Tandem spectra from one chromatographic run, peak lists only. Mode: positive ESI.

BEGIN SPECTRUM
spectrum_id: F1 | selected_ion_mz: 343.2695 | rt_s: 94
Mass  Rel. Int.
303.2317  9999
341.2456  8757
341.1756  7834
285.1727  6907
154.0221  6491
227.1352  5564
135.0802  5463
281.2538  5258
297.0233  5258
147.1400  5153
263.0273  5153
191.1602  5048
110.8478  4947
305.1736  4947
END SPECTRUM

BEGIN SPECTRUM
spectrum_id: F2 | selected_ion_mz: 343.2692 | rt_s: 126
Mass  Rel. Int.
341.2409  9999
223.1752  5864
123.1182  5574
246.8821  5481
135.1172  5383
271.7066  5289
328.9785  5289
196.0926  5093
149.0972  4902
165.0899  4902
194.8988  4902
304.1871  4902
190.9869  4808
58.0004  4616
END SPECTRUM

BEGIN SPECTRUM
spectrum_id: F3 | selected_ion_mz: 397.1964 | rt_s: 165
Mass  Rel. Int.
321.2400  9999
322.2431  2959
285.1724  1919
319.2509  1554
259.0647  1284
303.1828  1122
311.1290  1108
329.1450  986
319.1122  865
147.0388  810
328.3655  797
377.1027  797
323.2426  770
117.0749  730
END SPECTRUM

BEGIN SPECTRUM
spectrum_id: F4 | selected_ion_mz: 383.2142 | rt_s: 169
Mass  Rel. Int.
381.1855  9999
337.1612  2798
223.0911  2585
249.1095  1764
329.1740  1228
365.1900  1136
183.0785  951
313.1949  886
164.9824  822
303.0495  775
348.1969  775
185.1324  748
161.0917  711
281.1419  692
END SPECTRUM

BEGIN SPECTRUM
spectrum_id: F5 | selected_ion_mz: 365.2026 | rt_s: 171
Mass  Rel. Int.
363.1815  9999
289.0768  9658
175.1113  6748
257.1152  5914
319.1556  5663
313.1773  5582
143.0859  4914
239.0428  4914
211.1164  4829
309.1854  4829
167.1112  4663
315.1104  4663
153.0973  4580
227.0423  4580
END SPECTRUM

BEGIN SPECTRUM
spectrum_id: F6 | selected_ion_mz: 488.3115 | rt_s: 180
Mass  Rel. Int.
470.2827  9999
413.2699  5052
169.0126  3420
177.1202  3263
179.0467  3263
332.2098  3106
279.0483  2896
434.2678  2843
452.2687  2843
345.1795  2788
420.1254  2788
276.0376  2736
353.1643  2736
263.1388  2526
END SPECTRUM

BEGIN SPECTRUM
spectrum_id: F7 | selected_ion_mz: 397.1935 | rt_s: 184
Mass  Rel. Int.
321.2382  9999
322.2398  2571
207.0971  2273
363.1780  1664
351.1293  1384
167.0658  1367
319.1812  1318
279.1273  1219
234.1280  1186
319.3431  1186
237.0744  1136
195.0949  1103
317.1772  939
302.2119  906
END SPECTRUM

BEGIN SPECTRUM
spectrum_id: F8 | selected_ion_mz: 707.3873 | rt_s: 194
Mass  Rel. Int.
365.1913  9999
207.0981  3757
363.1741  2636
366.1981  1867
364.1825  1472
307.1158  1439
347.1588  1395
241.0717  1033
247.0797  1011
305.1143  989
261.1451  978
205.0894  945
381.1557  945
223.0753  912
END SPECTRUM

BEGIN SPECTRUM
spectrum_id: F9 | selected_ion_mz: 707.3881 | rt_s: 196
Mass  Rel. Int.
365.1920  9999
207.0983  5185
366.1935  2035
363.1770  1538
381.1618  1127
367.1940  1031
261.1462  983
229.0704  854
208.0987  790
347.1490  780
296.1253  679
364.1771  646
331.1865  625
211.0617  539
END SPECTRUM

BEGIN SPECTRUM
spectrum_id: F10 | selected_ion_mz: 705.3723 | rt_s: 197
Mass  Rel. Int.
365.1921  9999
207.0983  4677
366.1949  2030
363.1775  1203
363.1454  1027
261.1470  965
205.0825  815
381.1518  651
319.1499  635
367.1939  626
208.1007  565
229.0712  528
211.0631  509
364.1796  469
END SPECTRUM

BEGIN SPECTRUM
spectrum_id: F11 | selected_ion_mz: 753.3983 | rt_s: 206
Mass  Rel. Int.
389.1938  9999
411.1713  4121
390.1978  3864
231.0984  3010
393.1606  2732
245.1094  2361
387.1575  2314
191.0669  2268
412.1838  2153
241.0776  1944
350.1349  1921
409.2104  1898
426.2513  1852
343.1592  1759
END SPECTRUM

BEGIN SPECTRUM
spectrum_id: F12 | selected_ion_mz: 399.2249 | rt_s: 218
Mass  Rel. Int.
321.2377  9999
322.2427  3930
353.1761  1742
217.0813  1544
205.0857  1400
269.1451  1221
381.2523  1149
312.1749  1095
136.0556  1005
178.0678  987
279.1179  951
175.0714  934
274.0700  934
122.0339  898
END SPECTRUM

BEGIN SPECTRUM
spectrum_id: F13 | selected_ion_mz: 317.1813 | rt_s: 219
Mass  Rel. Int.
243.0984  9999
244.1005  2649
315.2043  2461
297.1824  2225
163.1111  1301
207.1719  1175
239.1530  1160
189.1606  1097
269.0878  1081
159.0761  956
189.1287  925
245.1583  925
123.0849  878
147.1103  878
END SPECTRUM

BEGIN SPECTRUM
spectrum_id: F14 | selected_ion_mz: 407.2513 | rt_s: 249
Mass  Rel. Int.
264.1671  9999
263.1576  4985
265.1733  3998
320.1931  3910
329.1707  3373
331.1767  3253
137.0544  3134
405.2222  3105
249.1426  2626
389.2323  2567
361.2006  2477
156.0406  2417
347.1499  2328
244.1429  2208
END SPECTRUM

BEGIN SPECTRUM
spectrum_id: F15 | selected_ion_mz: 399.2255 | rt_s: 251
Mass  Rel. Int.
321.2411  9999
322.2460  1837
313.1393  1539
185.0511  1317
229.0732  1317
266.1903  1150
272.1317  965
323.1431  965
118.0393  946
187.1499  928
287.1152  928
275.1027  909
211.0266  890
174.9294  872
END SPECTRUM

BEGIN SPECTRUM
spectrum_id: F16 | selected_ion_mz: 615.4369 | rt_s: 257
Mass  Rel. Int.
321.2379  9999
317.1699  5707
318.1718  2055
261.1056  1412
322.2429  1371
147.0384  965
318.2122  881
307.1864  839
279.1278  797
146.8164  741
149.1018  741
324.2043  741
320.2000  727
347.1659  727
END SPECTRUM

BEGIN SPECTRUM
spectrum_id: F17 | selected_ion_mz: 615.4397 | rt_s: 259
Mass  Rel. Int.
321.2386  9999
317.1702  4668
318.1714  2148
322.2444  2148
331.1923  1809
148.0499  1632
333.1701  1308
82.0271  1211
307.1828  1147
351.1714  1050
328.9745  1034
320.1646  840
161.0031  727
261.1103  727
END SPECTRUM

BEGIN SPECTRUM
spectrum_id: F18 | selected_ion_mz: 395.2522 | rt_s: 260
Mass  Rel. Int.
321.2359  9999
317.2069  7961
309.1711  7781
393.2547  6948
317.1712  6288
318.2037  5746
306.1312  5387
211.0952  5150
299.2087  5150
291.1613  4791
359.2206  4730
285.1774  4669
311.1689  4371
360.2803  4371
END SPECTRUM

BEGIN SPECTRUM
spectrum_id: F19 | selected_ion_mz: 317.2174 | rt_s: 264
Mass  Rel. Int.
299.1978  9999
207.1749  6579
148.0482  5698
315.2270  4498
277.2139  3864
315.1894  3766
261.1128  2910
133.0267  2788
189.1651  2762
225.1836  2347
161.1297  2225
208.1841  2225
300.1965  1932
241.1740  1859
END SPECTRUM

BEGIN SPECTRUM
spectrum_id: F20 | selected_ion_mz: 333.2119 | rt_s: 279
Mass  Rel. Int.
246.1583  9999
331.2088  1581
133.0982  1258
239.0931  1217
205.1143  1091
331.1825  1063
278.1487  1049
229.0794  1021
221.1236  797
205.0829  783
275.1994  783
314.1663  783
287.0850  769
324.1553  741
END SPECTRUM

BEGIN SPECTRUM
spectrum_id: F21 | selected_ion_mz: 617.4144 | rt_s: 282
Mass  Rel. Int.
333.2021  9999
321.2396  7123
309.2023  4716
331.1872  3195
349.1652  2281
334.2061  2191
246.1579  2178
322.2405  1791
206.1202  1083
188.0825  1031
235.1537  773
269.1080  773
599.3367  748
153.0957  734
END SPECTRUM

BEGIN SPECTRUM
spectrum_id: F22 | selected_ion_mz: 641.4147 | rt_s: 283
Mass  Rel. Int.
333.2773  9999
355.2642  7314
246.2138  3708
331.2603  2490
334.2823  1625
268.1996  1245
356.2670  1245
149.1283  1127
321.3191  1061
353.2487  1009
247.2207  996
287.2256  931
349.2511  917
639.5723  904
END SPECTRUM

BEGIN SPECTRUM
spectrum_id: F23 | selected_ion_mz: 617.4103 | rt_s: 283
Mass  Rel. Int.
333.2772  9999
309.2729  6254
321.3110  4274
246.2149  2700
331.2569  2646
334.2805  1809
149.1280  1451
315.2586  1398
287.2262  1363
310.2771  1215
322.3169  1168
207.1455  1161
235.1883  749
349.2451  736
END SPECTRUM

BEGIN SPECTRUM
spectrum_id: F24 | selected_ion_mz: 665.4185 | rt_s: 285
Mass  Rel. Int.
355.3445  9999
227.2056  2374
356.3476  1955
268.2638  1280
338.3253  1083
229.1835  978
357.3592  954
309.3346  931
337.3255  861
663.6756  838
297.2766  780
359.4203  757
337.2403  675
376.3944  675
END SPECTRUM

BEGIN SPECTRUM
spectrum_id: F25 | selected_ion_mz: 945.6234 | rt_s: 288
Mass  Rel. Int.
349.3230  9999
331.3063  6020
309.2744  3462
291.2549  2893
635.6650  2697
367.3430  2495
503.4899  2275
350.3268  2018
325.3121  1999
269.2257  1865
383.3427  1712
355.3454  1615
229.1756  1493
211.1587  1418
END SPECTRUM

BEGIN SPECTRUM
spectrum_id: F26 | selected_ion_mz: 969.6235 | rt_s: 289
Mass  Rel. Int.
331.2299  9999
349.2459  9740
367.2604  3850
291.1898  3039
309.2060  2373
350.2486  2364
229.1264  1903
211.1093  1583
641.5147  1579
332.2344  1575
355.2650  1350
251.1495  1297
665.5433  1153
310.2073  1056
END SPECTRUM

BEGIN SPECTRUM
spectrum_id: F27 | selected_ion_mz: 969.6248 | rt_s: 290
Mass  Rel. Int.
349.2459  9999
331.2310  7294
367.2610  2917
291.1906  2505
355.2655  1896
350.2507  1835
309.2049  1826
641.5162  1474
503.3793  1452
583.4594  1312
223.1127  1139
229.1247  1071
623.5023  1043
665.5475  1036
END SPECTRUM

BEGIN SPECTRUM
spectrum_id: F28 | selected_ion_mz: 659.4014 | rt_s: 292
Mass  Rel. Int.
349.3234  9999
367.3425  3361
211.1542  2469
331.3041  2407
291.2568  2272
347.3154  1826
332.3110  1681
241.1818  1660
350.3269  1411
269.2273  1296
229.1798  1286
309.2754  1255
365.3125  1214
371.3265  1100
END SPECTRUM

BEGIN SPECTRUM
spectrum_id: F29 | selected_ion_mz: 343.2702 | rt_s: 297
Mass  Rel. Int.
341.2076  9999
323.1943  2087
169.1007  2028
121.1004  1634
281.1036  1595
251.0903  1496
215.1463  1457
276.2131  1437
123.0431  1241
267.0939  1241
264.0483  1142
323.1169  1102
212.0311  1083
199.0552  1063
END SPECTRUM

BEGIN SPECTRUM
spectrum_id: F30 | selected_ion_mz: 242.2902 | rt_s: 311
Mass  Rel. Int.
181.1221  9999
237.0834  8124
113.1351  7502
147.1545  7502
189.0937  6626
93.9715  6124
217.1038  5999
46.9146  5626
214.2743  5626
157.1251  5378
182.8404  5378
180.9828  5124
185.0106  5000
222.2395  5000
END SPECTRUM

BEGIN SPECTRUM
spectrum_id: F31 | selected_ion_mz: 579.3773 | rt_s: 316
Mass  Rel. Int.
321.2396  9999
279.1904  4162
322.2429  4021
301.1747  2824
313.1682  2414
280.1949  1922
319.2231  1793
331.1758  1734
314.1733  1348
321.1267  1337
321.1771  1243
320.2241  1231
302.1723  1055
269.1371  1008
END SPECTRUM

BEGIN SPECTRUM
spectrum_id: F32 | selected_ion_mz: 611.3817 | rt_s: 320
Mass  Rel. Int.
357.2041  9999
279.1925  9115
301.1748  4777
231.0993  3232
358.2055  2644
339.1922  2160
302.1739  2018
213.1263  1857
355.1513  1794
280.1957  1651
295.1526  1169
191.0650  1161
313.1711  1071
374.1734  821
END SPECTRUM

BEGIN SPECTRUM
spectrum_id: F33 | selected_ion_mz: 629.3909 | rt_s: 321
Mass  Rel. Int.
551.3602  9999
313.1657  4594
321.2376  4504
373.1700  4467
552.3641  3786
295.1556  3657
301.1726  3032
373.2349  2793
374.1688  2114
279.1907  1985
333.2146  1783
331.1778  1728
355.1539  1360
373.1125  1360
END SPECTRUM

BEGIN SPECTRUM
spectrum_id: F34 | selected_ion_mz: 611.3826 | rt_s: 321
Mass  Rel. Int.
279.1924  9999
357.2030  9433
301.1756  9125
191.0674  2956
339.1907  2649
280.1928  2267
231.0963  2190
358.2076  2190
271.1292  1470
295.1562  1409
302.1727  1394
355.1585  1348
131.1627  934
280.7300  934
END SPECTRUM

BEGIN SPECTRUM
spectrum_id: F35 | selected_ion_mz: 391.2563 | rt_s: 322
Mass  Rel. Int.
279.1915  9999
280.1974  2068
345.2052  2068
249.1483  1930
263.1332  1506
389.2256  1432
313.1680  1188
223.1306  954
281.1430  890
346.2097  870
331.1725  848
373.2357  817
349.1997  795
103.0863  721
END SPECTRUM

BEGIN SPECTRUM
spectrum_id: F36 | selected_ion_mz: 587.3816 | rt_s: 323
Mass  Rel. Int.
279.1910  9999
333.2032  6064
301.1716  2929
280.1949  2106
302.1768  2069
349.1655  1977
315.1872  1666
271.3090  1300
281.1951  1263
287.1530  1245
246.0846  1227
332.1976  1227
207.0974  1080
166.0549  989
END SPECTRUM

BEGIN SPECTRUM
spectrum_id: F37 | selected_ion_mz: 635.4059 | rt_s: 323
Mass  Rel. Int.
301.1724  9999
379.1859  2990
302.1691  1821
295.1604  1495
361.1035  1409
425.7649  1100
282.0314  893
209.0301  876
353.1561  876
569.3175  876
116.9904  859
381.0732  859
368.1839  842
376.2668  825
END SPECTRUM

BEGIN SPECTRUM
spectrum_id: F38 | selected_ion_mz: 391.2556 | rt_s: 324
Mass  Rel. Int.
279.1920  9999
345.2004  2236
249.1474  1941
280.1901  1756
373.2383  1442
389.2269  1304
313.1699  1276
275.1579  1053
149.0240  943
248.1764  933
305.1553  832
237.1482  795
359.2217  795
207.0937  785
END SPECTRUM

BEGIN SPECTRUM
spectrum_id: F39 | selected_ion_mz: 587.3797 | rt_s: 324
Mass  Rel. Int.
279.1910  9999
333.2001  5400
301.1719  4467
280.2033  3476
331.1829  2149
247.1315  1869
335.2146  1570
206.1221  1551
205.0778  1533
302.1750  1457
207.0980  1401
321.2392  1252
303.1976  1215
349.1615  1196
END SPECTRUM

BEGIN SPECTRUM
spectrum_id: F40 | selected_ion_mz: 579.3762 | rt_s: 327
Mass  Rel. Int.
321.2399  9999
279.1916  6508
301.1754  3327
322.2466  3313
280.1954  2795
323.2212  1599
467.2635  1470
302.1753  1099
281.1382  1018
324.2133  937
296.1643  889
301.2231  840
303.1817  840
239.1198  824
END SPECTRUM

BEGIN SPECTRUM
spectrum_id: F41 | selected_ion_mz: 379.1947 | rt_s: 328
Mass  Rel. Int.
279.1913  9999
313.1677  3396
281.1401  2149
301.1739  2103
263.1269  1993
295.1599  1947
341.1628  1791
280.1958  1604
332.1849  1215
331.1783  950
268.2892  810
255.0673  795
267.1624  779
212.1269  748
END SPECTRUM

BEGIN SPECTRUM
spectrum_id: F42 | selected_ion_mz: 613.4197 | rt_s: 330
Mass  Rel. Int.
301.1735  9999
357.2020  4975
279.1941  2248
302.1796  2096
313.1707  1413
358.2100  1362
280.1871  1295
271.1462  1022
205.0826  1005
339.1946  988
290.1250  954
317.2050  937
320.0551  886
359.2245  886
END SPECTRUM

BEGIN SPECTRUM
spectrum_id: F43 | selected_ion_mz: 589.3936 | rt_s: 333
Mass  Rel. Int.
335.2184  9999
279.1932  9071
280.1934  2942
247.1293  2464
336.2236  2439
206.1280  2374
295.2292  1329
313.1693  1149
263.1293  1110
318.2136  1032
281.1410  1019
351.1765  968
135.0791  890
333.1758  890
END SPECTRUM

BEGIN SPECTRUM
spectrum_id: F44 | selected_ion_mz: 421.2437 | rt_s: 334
Mass  Rel. Int.
321.2321  9999
419.2856  6256
333.1672  5237
375.1682  5237
345.2783  5031
247.1353  4762
322.2394  4625
351.1869  4625
207.1385  4284
318.1275  4218
313.1677  3740
293.1598  3606
117.9831  3537
373.1781  3537
END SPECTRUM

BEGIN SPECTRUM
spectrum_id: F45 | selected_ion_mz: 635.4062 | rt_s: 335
Mass  Rel. Int.
321.2389  9999
317.2101  2773
322.2407  2192
301.1763  2003
335.2195  1764
379.1839  1712
323.2144  1627
247.1283  1387
279.2014  1250
336.2187  1164
357.1929  1078
347.2350  1010
285.0987  976
561.7444  959
END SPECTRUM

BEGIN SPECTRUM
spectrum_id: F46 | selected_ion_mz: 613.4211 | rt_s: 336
Mass  Rel. Int.
301.1733  9999
302.1776  2697
357.2024  2361
279.1902  1632
339.1938  1376
295.1634  1153
322.2405  923
358.2017  914
319.2573  825
321.2327  816
359.2080  719
597.4807  657
319.1826  639
317.2036  621
END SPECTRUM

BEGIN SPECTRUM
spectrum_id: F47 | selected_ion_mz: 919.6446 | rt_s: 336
Mass  Rel. Int.
369.1955  9999
351.1833  7870
507.2965  7192
589.3738  6884
333.1721  6386
295.1558  6078
314.1768  4567
352.1898  4506
301.1754  4353
251.0913  4011
269.1063  3857
545.3073  3796
229.0739  3764
467.2599  3425
END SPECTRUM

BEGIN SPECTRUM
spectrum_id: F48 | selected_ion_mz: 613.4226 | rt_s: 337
Mass  Rel. Int.
301.1732  9999
302.1773  4174
279.1912  2081
321.2350  1909
357.2012  1145
317.2125  973
339.1848  961
279.2311  887
340.1944  875
222.1355  813
597.4684  776
358.1826  751
272.1690  726
435.3052  702
END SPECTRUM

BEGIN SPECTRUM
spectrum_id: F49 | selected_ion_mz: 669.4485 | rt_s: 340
Mass  Rel. Int.
357.2007  9999
229.0813  3381
339.1903  3252
217.0812  2407
358.2035  1959
335.2222  1691
359.2176  1677
235.1262  1216
667.3796  1165
321.2301  1127
228.1021  1075
251.0746  909
351.1798  883
360.2198  883
END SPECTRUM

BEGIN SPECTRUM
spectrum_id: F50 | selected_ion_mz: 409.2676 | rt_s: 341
Mass  Rel. Int.
335.2144  9999
249.1436  8592
207.1001  7357
211.0923  6967
187.1283  4719
323.1833  3876
407.2829  3876
332.1738  3764
231.2148  3201
317.2073  3201
343.2632  3201
391.2418  3089
268.1586  2920
343.1858  2920
END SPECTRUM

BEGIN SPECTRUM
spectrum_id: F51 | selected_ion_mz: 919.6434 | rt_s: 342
Mass  Rel. Int.
313.1658  9999
301.1697  6894
589.3734  6503
369.1931  5268
333.1712  5219
607.3945  4729
241.0656  4336
507.2967  4138
295.1605  3989
331.1840  3447
351.1826  3103
352.1848  3103
496.3033  2905
677.9918  2905
END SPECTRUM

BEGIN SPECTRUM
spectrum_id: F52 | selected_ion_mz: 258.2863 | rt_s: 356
Mass  Rel. Int.
189.1607  9999
256.2976  9442
207.1711  4792
208.1768  4376
179.9588  4053
110.0421  3133
169.1182  2902
203.0760  2580
133.1011  2489
192.1790  2442
196.0891  2396
234.9375  2349
111.1178  2303
142.0966  2303
END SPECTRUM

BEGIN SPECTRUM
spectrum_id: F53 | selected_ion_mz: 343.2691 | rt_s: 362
Mass  Rel. Int.
177.1294  9999
341.2040  8865
285.2230  8490
137.0952  7920
159.1182  7920
189.1258  7638
303.2187  6884
145.0612  6602
190.1292  6602
119.0836  6321
326.2169  5942
251.8283  5754
256.9582  5566
291.7230  5566
END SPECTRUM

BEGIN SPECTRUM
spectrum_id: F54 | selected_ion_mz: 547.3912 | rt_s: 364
Mass  Rel. Int.
285.1808  9999
286.1859  2391
304.1967  1254
352.0875  1237
305.1940  1204
321.2350  1187
303.1907  1020
228.1107  1003
207.0953  953
247.1305  903
168.9840  836
289.2061  836
274.7591  803
285.2394  803
END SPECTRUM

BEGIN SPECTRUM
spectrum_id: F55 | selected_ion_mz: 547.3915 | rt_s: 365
Mass  Rel. Int.
285.1823  9999
286.1870  2037
303.1919  1129
191.2372  368
347.1461  355
99.9263  349
356.8658  336
482.5798  336
294.1115  330
368.1544  317
144.9968  311
205.1953  311
235.1231  311
324.1625  298
END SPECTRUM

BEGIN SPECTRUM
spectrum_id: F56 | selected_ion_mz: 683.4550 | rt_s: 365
Mass  Rel. Int.
419.1841  9999
420.1839  5646
202.1108  4488
421.2380  4353
597.3323  3741
301.1676  3672
205.1583  3603
306.1480  3537
383.2124  3537
259.1040  3332
471.2703  3332
648.8644  3263
163.1063  3197
401.2465  3128
END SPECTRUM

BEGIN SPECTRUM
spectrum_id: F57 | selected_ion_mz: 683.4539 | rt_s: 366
Mass  Rel. Int.
383.2093  9999
403.1187  8053
233.9954  7665
371.1609  7665
166.0247  7535
462.9857  6754
504.0408  6495
307.1136  6236
199.1368  6107
280.1503  6107
337.2418  6107
363.2034  5848
414.1707  5848
627.2476  5719
END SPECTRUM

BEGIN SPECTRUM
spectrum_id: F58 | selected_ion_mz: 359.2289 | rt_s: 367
Mass  Rel. Int.
191.0664  9999
359.2253  3047
357.2357  2163
341.2050  2008
231.0949  1639
257.1134  1579
235.1288  1339
236.1322  1339
192.0719  1236
285.1771  1193
216.1098  1167
357.1954  1116
274.1902  936
353.1969  858
END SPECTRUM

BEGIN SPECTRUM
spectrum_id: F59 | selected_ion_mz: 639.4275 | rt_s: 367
Mass  Rel. Int.
322.2403  9999
321.2361  8273
523.3237  5000
323.1884  4914
359.2535  4914
376.2470  4655
260.0948  4566
545.3043  4311
240.0889  4222
355.1083  4222
353.1921  4137
365.1892  4137
241.1428  4051
301.1779  4051
END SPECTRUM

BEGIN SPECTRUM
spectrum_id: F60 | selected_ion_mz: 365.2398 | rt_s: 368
Mass  Rel. Int.
363.2120  9999
285.1799  2096
286.1922  1023
257.1023  770
265.1369  707
293.1726  707
347.2683  606
171.0994  594
344.2595  594
321.0309  581
265.0777  568
209.1514  555
279.2546  555
296.1458  543
END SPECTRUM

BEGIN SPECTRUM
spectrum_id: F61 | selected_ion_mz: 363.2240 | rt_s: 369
Mass  Rel. Int.
274.1908  9999
285.1793  8512
235.1275  7787
361.2687  4963
321.1658  4238
361.2390  3549
133.0660  3044
303.2227  2970
335.1924  2427
171.0969  2355
321.2414  2318
286.1835  2282
305.2014  2137
349.2146  2137
END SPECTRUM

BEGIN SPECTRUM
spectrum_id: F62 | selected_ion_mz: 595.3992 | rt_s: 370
Mass  Rel. Int.
337.2375  9999
235.1260  7664
337.1805  3388
140.0382  3167
234.1842  2889
319.1581  2832
139.0766  2778
207.0986  2778
171.0631  2721
244.1223  2721
331.2279  2721
297.1297  2666
389.4814  2666
593.4818  2666
END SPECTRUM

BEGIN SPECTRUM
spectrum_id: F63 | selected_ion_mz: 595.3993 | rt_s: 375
Mass  Rel. Int.
331.1770  9999
337.2359  9627
409.1147  7404
349.1812  6664
353.7221  6420
243.1299  6297
412.2770  6297
463.8166  6170
214.7641  6047
406.2133  5803
263.1244  5675
363.0814  5675
364.1897  5675
226.0865  5553
END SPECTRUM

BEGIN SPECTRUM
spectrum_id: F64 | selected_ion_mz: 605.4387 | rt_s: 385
Mass  Rel. Int.
392.0421  9999
321.2379  9851
394.2600  9696
275.2082  8787
471.1166  8787
389.1392  8639
307.1933  8181
285.1822  7878
339.1930  7878
448.8508  7730
390.2983  7575
251.2036  7427
501.8573  7427
303.2052  7272
END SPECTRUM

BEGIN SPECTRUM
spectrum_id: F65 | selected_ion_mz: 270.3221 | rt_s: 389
Mass  Rel. Int.
229.2146  9999
242.9200  6292
179.0973  5344
162.1416  5000
107.0358  4829
193.1907  4742
247.2236  4567
95.0821  4484
109.1069  3965
190.0389  3965
193.0829  3965
210.0907  3965
213.9684  3794
113.1350  3707
END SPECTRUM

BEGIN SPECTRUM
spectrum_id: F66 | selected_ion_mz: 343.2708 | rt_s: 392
Mass  Rel. Int.
341.1862  9999
135.1147  8013
303.2310  7204
206.0255  5945
297.0332  5313
203.1531  5131
210.1397  5040
77.0208  4954
291.2101  4954
91.0540  4863
203.1854  4772
323.1953  4772
187.1525  4502
219.1347  4413
END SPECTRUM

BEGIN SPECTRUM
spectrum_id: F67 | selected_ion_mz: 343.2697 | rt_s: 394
Mass  Rel. Int.
304.2286  9999
301.2089  8990
219.1379  7797
303.2298  7247
240.1856  6146
263.1273  5779
341.2467  5688
135.1218  5596
189.1274  5596
304.9163  5596
198.0987  5229
249.2141  5229
323.1204  5229
273.2209  5045
END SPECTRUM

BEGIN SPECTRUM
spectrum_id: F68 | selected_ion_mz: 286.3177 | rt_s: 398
Mass  Rel. Int.
239.0857  9999
55.0837  8804
225.1926  8657
187.1656  7910
134.9784  7610
238.0036  7610
267.1716  7610
282.7076  7462
284.3036  7462
107.0812  7315
125.1294  7162
144.0564  7162
284.2589  7015
220.9240  6868
END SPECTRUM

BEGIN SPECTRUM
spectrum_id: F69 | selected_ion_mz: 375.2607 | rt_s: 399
Mass  Rel. Int.
373.1970  9999
329.2002  1765
310.7935  1495
295.2251  1471
143.9035  1447
278.1779  1398
187.0356  1348
189.0607  1348
342.2092  1299
305.1627  1226
308.8736  1226
319.1862  1201
345.1943  1201
315.2126  1177
END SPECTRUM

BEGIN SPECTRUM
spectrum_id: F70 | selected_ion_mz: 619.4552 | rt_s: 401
Mass  Rel. Int.
321.2396  9999
322.2437  2900
349.2625  1041
491.5398  853
381.2641  819
607.3042  768
323.2274  751
453.1535  751
573.3558  751
378.2505  734
387.8759  716
539.1260  716
289.1623  699
325.1538  699
END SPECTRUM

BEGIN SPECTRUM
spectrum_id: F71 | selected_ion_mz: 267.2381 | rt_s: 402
Mass  Rel. Int.
207.1715  9999
189.1602  6928
165.1591  5117
151.1056  3349
135.0084  2929
134.9298  2744
141.1023  2744
169.1032  2744
222.1682  2697
231.2116  2697
231.0845  2605
133.1026  2558
127.0760  2512
212.1469  2512
END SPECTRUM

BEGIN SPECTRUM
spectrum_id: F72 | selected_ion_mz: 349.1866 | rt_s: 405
Mass  Rel. Int.
347.2923  9999
301.2140  7614
302.1735  7385
310.7550  7385
346.2766  7385
205.7773  7160
147.0821  6249
262.1404  6135
270.3181  6021
306.2490  6021
255.1784  5910
303.1820  5910
100.9336  5796
159.0797  5796
END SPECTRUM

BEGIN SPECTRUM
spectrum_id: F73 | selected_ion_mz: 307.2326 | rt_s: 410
Mass  Rel. Int.
305.2485  9999
305.1662  7830
257.1786  6525
286.9194  6413
289.1150  6413
270.9063  6088
211.0264  5979
261.1549  5979
135.0824  5871
238.1416  5871
303.1850  5871
161.0941  5762
187.0790  5762
257.1404  5762
END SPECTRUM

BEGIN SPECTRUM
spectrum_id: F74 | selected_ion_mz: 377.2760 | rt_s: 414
Mass  Rel. Int.
375.2461  9999
353.1587  2661
249.1424  2543
335.2169  1725
270.0855  1696
130.0599  1638
249.1769  1608
350.0117  1608
173.0946  1579
252.1453  1579
154.9946  1550
293.1707  1491
208.1055  1463
317.8301  1463
END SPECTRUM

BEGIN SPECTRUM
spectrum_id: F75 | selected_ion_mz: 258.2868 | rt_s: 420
Mass  Rel. Int.
207.1700  9999
189.1663  6591
173.1544  4666
251.9709  4518
209.1917  4369
178.0866  4072
174.0907  3926
111.1161  3851
223.0650  3851
111.9780  3777
188.0905  3777
232.9217  3628
194.1353  3554
139.1234  3480
END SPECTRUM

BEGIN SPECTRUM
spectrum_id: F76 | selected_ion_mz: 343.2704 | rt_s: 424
Mass  Rel. Int.
295.1941  9999
303.2292  8295
259.9341  7390
341.2476  7045
183.1176  6479
203.1673  6362
208.0273  6252
230.9332  6252
250.0032  6138
196.1119  5910
262.2690  5910
257.1914  5683
264.9025  5683
135.1171  5569
END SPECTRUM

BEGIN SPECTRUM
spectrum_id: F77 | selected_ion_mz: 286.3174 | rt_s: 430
Mass  Rel. Int.
284.3307  9999
284.2910  6301
204.1627  5833
219.2069  3124
240.1774  2917
262.9333  2811
198.8106  2656
235.1746  2656
246.0973  2656
97.0994  2551
150.1024  2500
183.1956  2500
207.1010  2500
265.1648  2500
END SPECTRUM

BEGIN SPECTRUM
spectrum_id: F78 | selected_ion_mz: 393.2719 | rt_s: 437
Mass  Rel. Int.
293.1700  9999
221.1737  2514
223.1680  1849
275.1593  1813
391.2358  1665
251.1247  1653
209.1513  1147
250.1797  1135
290.2159  1011
331.1730  1011
391.1827  888
363.1569  875
294.1719  789
351.2127  789
END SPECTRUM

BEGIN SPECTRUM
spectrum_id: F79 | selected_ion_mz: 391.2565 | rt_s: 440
Mass  Rel. Int.
293.1713  9999
237.1447  9277
221.1730  4904
374.3000  4759
262.1779  3985
250.1783  3310
349.1957  2947
208.1455  2077
238.1501  1980
290.2061  1933
236.1577  1812
109.0114  1667
179.1018  1667
263.1747  1449
END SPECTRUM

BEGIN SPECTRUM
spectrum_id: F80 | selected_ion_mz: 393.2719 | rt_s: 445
Mass  Rel. Int.
391.2444  9999
293.1707  3313
237.1460  2839
262.1772  2737
374.2957  1810
263.1827  1584
229.8668  1173
352.2068  1173
321.1092  1091
323.1740  1091
190.1707  1070
166.1168  1049
264.1904  1029
208.1480  987
END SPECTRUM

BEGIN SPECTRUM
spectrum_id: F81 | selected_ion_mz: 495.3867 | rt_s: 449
Mass  Rel. Int.
303.1849  9999
267.1637  8920
285.1717  8105
371.2991  5331
381.3073  3257
229.2150  3174
275.2062  3022
380.2995  2839
257.1956  2309
286.1750  1827
266.2040  1760
371.8000  1511
362.2927  1478
268.1676  1462
END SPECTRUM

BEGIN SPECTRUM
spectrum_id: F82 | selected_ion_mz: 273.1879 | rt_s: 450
Mass  Rel. Int.
230.2179  9999
229.2149  3932
212.2077  2892
231.2206  1473
248.2293  1462
247.2246  1288
112.1177  1224
109.1001  1029
211.2045  985
181.1648  693
110.1051  682
125.1293  596
153.1242  596
211.0641  596
END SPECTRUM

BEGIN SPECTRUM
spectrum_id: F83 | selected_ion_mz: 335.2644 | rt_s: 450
Mass  Rel. Int.
333.2368  9999
257.1948  3434
292.1689  3434
305.2169  3252
333.1864  3012
318.0032  2711
256.0374  2651
317.1839  2590
333.2750  2590
262.1402  2530
329.1877  2530
289.2166  2470
291.1831  2470
193.1382  2411
END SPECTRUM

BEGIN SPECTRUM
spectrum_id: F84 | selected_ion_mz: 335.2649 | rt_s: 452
Mass  Rel. Int.
333.2351  9999
267.1608  5550
333.2801  4541
185.1349  4312
250.1026  3117
200.8702  2842
303.1877  2751
275.7002  2567
319.1859  2567
124.0828  2476
179.0918  2431
229.1550  2431
305.1837  2431
273.1844  2385
END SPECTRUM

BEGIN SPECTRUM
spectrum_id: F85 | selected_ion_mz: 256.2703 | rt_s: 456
Mass  Rel. Int.
237.1859  9999
241.0557  8482
238.2303  7852
173.1488  7600
201.9292  7600
53.0305  7343
193.0908  6839
145.9879  6713
205.1241  6713
99.0803  6456
158.1543  6456
175.1502  6330
143.1045  6204
215.0349  6078
END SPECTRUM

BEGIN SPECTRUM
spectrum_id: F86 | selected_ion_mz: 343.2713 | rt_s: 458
Mass  Rel. Int.
273.1772  9999
131.0848  9442
341.2166  9253
263.1982  7479
341.2451  6917
280.2093  5889
267.1544  5797
307.2312  5421
199.1136  5235
189.1589  5048
208.1218  5048
270.9485  4954
291.1724  4859
305.1451  4859
END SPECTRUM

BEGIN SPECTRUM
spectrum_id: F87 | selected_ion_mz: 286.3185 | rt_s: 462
Mass  Rel. Int.
284.2955  9999
267.1614  6083
242.1848  2965
231.2414  2664
240.1480  2614
161.0685  2564
233.8059  2564
218.1867  2361
238.9466  2361
213.2204  2311
228.2277  2211
107.9683  2111
276.7021  2111
238.9158  2060
END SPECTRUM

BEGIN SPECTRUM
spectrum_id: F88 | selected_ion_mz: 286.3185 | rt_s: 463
Mass  Rel. Int.
284.2946  9999
267.1596  3309
231.1747  2589
240.1761  2436
268.2964  2333
213.1651  2154
229.2330  2128
220.9286  1923
222.1745  1488
271.1875  1461
271.1187  1410
249.1898  1360
204.1639  1333
257.1813  1333
END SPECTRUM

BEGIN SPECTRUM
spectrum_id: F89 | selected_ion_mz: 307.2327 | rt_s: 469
Mass  Rel. Int.
285.1960  9999
267.1576  6164
275.1894  6054
285.7047  5944
305.1555  5622
303.1822  5512
276.7002  5188
97.0975  3676
226.1612  3514
173.0758  3351
281.9216  3351
222.1266  3082
279.2312  3027
294.7123  3027
END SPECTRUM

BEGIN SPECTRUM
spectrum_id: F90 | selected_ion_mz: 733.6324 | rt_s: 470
Mass  Rel. Int.
321.2395  9999
322.2431  2600
279.1871  1152
321.2820  728
307.2284  608
324.3558  472
435.3468  472
685.9689  424
215.0003  408
424.9448  400
317.1768  384
370.2843  376
497.3199  368
220.9269  352
END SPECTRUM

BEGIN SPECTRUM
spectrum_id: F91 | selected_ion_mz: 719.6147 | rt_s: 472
Mass  Rel. Int.
307.2222  9999
308.2234  1952
321.2378  1117
420.8551  834
227.0716  763
444.4461  763
277.1095  735
201.2341  707
441.1249  707
287.0471  693
407.3041  693
351.2810  679
235.0920  665
699.3983  665
END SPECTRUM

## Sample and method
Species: Cyanobacteria
Instrument: maXis
Preparation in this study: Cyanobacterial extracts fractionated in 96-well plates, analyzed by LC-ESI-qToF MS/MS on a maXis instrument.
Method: LC-ESI-qToF MS/MS, maXis
Title: Cyanobacteria
